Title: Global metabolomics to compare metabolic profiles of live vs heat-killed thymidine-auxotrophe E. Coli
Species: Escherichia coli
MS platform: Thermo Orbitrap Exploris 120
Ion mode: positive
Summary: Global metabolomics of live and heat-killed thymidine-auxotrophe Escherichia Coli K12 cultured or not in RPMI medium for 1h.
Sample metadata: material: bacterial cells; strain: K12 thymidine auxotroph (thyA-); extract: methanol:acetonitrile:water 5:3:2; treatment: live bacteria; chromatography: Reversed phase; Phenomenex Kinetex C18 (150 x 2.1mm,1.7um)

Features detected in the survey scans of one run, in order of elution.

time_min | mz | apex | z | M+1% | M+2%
2.51 | 337.144 | 1.0e5 | - | - | -
2.51 | 327.251 | 6.1e4 | - | - | -
2.51 | 297.082 | 5.9e4 | - | - | -
2.51 | 371.101 | 5.8e4 | - | - | -
2.51 | 322.295 | 5.5e4 | - | - | -
2.51 | 305.269 | 5.2e4 | - | - | -
2.51 | 624.848 | 4.7e4 | - | - | -
2.51 | 463.131 | 2.9e5 | 1 | 25 | 24
2.51 | 507.369 | 5.6e4 | - | - | -
2.51 | 223.064 | 4.0e4 | - | - | -
2.51 | 678.939 | 3.5e4 | - | - | -
2.51 | 135.079 | 3.3e4 | - | - | -
2.52 | 751.440 | 2.6e5 | 1 | 42 | -
2.52 | 746.484 | 1.7e5 | 1 | 46 | -
2.52 | 96.068 | 3.8e4 | - | - | -
2.52 | 283.224 | 8.4e4 | - | - | -
2.52 | 485.356 | 5.8e4 | - | - | -
2.52 | 216.923 | 9.4e5 | - | - | -
2.52 | 341.353 | 3.2e5 | 1 | 23 | -
2.52 | 110.522 | 1.2e5 | - | - | -
2.52 | 270.279 | 3.9e4 | - | - | -
2.52 | 548.828 | 3.8e4 | - | - | -
2.53 | 463.343 | 8.7e4 | 2 | 48 | -
2.53 | 490.869 | 4.8e4 | - | - | -
2.53 | 441.329 | 6.3e4 | - | - | -
2.53 | 707.443 | 5.0e4 | - | - | -
2.54 | 480.841 | 6.2e4 | - | - | -
2.54 | 546.831 | 5.8e4 | - | - | -
2.54 | 367.133 | 1.5e5 | - | - | -
2.54 | 378.321 | 1.2e5 | - | - | -
2.54 | 685.461 | 1.0e5 | - | - | -
2.54 | 556.860 | 8.1e4 | - | - | -
2.54 | 614.819 | 3.8e4 | - | - | -
2.54 | 693.580 | 3.3e4 | - | - | -
2.55 | 392.796 | 3.3e4 | - | - | -
2.56 | 560.504 | 7.8e4 | - | - | -
2.56 | 310.835 | 4.2e4 | - | - | -
2.56 | 456.839 | 3.6e4 | - | - | -
2.56 | 548.426 | 5.2e4 | - | - | -
2.56 | 326.342 | 4.4e4 | - | - | -
2.56 | 776.573 | 4.3e4 | - | - | -
2.56 | 696.270 | 3.5e4 | - | - | -
2.56 | 662.476 | 6.9e5 | 1 | 39 | 9
2.56 | 689.495 | 2.3e5 | 1 | 26 | -
2.56 | 698.500 | 1.4e5 | 1 | 52 | -
2.56 | 175.098 | 9.0e4 | - | - | -
2.56 | 732.550 | 8.3e4 | - | - | -
2.56 | 850.252 | 7.7e4 | - | - | -
2.56 | 73.609 | 3.2e4 | - | - | -
2.57 | 670.468 | 6.0e5 | 1 | 45 | -
2.57 | 679.418 | 3.4e5 | 1 | 46 | 10
2.57 | 674.463 | 2.9e5 | 1 | 34 | -
2.57 | 684.458 | 2.7e5 | - | - | -
2.57 | 675.423 | 1.8e5 | 1 | 48 | -
2.57 | 706.440 | 1.1e5 | - | - | -
2.57 | 721.479 | 1.1e5 | 1 | 55 | -
2.57 | 251.047 | 5.6e4 | - | - | -
2.57 | 733.459 | 4.6e4 | - | - | -
2.57 | 695.587 | 4.2e4 | - | - | -
2.57 | 702.494 | 3.7e4 | - | - | -
2.57 | 203.085 | 4.6e4 | - | - | -
2.58 | 688.519 | 1.0e5 | 1 | 38 | -
2.58 | 851.252 | 5.6e4 | - | - | -
2.58 | 672.475 | 5.6e4 | - | - | -
2.58 | 852.250 | 5.2e4 | 1 | 55 | -
2.58 | 187.112 | 3.8e4 | - | - | -
2.59 | 202.135 | 2.4e5 | - | - | -
2.59 | 644.495 | 1.4e5 | 1 | 38 | -
2.59 | 155.118 | 3.2e4 | - | - | -
2.59 | 218.130 | 3.2e4 | - | - | -
2.59 | 409.293 | 8.0e4 | - | - | -
2.59 | 387.311 | 4.8e4 | - | - | -
2.59 | 692.835 | 3.2e4 | - | - | -
2.60 | 280.263 | 6.8e4 | - | - | -
2.60 | 309.326 | 5.6e4 | - | - | -
2.60 | 89.008 | 3.6e4 | - | - | -
2.60 | 183.124 | 3.2e4 | - | - | -
2.60 | 600.468 | 1.8e5 | 1 | 48 | -
2.60 | 112.520 | 9.9e4 | - | - | -
2.60 | 732.456 | 9.8e4 | - | - | -
2.60 | 376.318 | 4.1e4 | - | - | -
2.61 | 353.121 | 3.2e5 | 1 | 14 | 15
2.61 | 172.115 | 1.8e5 | - | - | -
2.61 | 415.043 | 1.5e5 | - | - | -
2.61 | 417.040 | 9.0e4 | - | - | -
2.61 | 336.326 | 4.4e4 | - | - | -
2.61 | 530.839 | 3.4e4 | - | - | -
2.61 | 101.108 | 3.2e4 | - | - | -
2.61 | 556.442 | 2.3e5 | 1 | 36 | -
2.61 | 306.819 | 8.3e4 | - | - | -
2.61 | 144.984 | 5.1e4 | - | - | -
2.61 | 400.379 | 4.9e4 | - | - | -
2.61 | 561.507 | 3.4e4 | - | - | -
2.61 | 402.321 | 7.4e4 | - | - | -
2.61 | 514.377 | 3.2e4 | - | - | -
2.62 | 512.416 | 2.9e5 | 1 | 29 | -
2.62 | 110.522 | 1.0e5 | - | - | -
2.62 | 407.277 | 1.0e5 | - | - | -
2.62 | 517.371 | 4.3e4 | - | - | -
2.62 | 216.923 | 9.9e5 | - | - | -
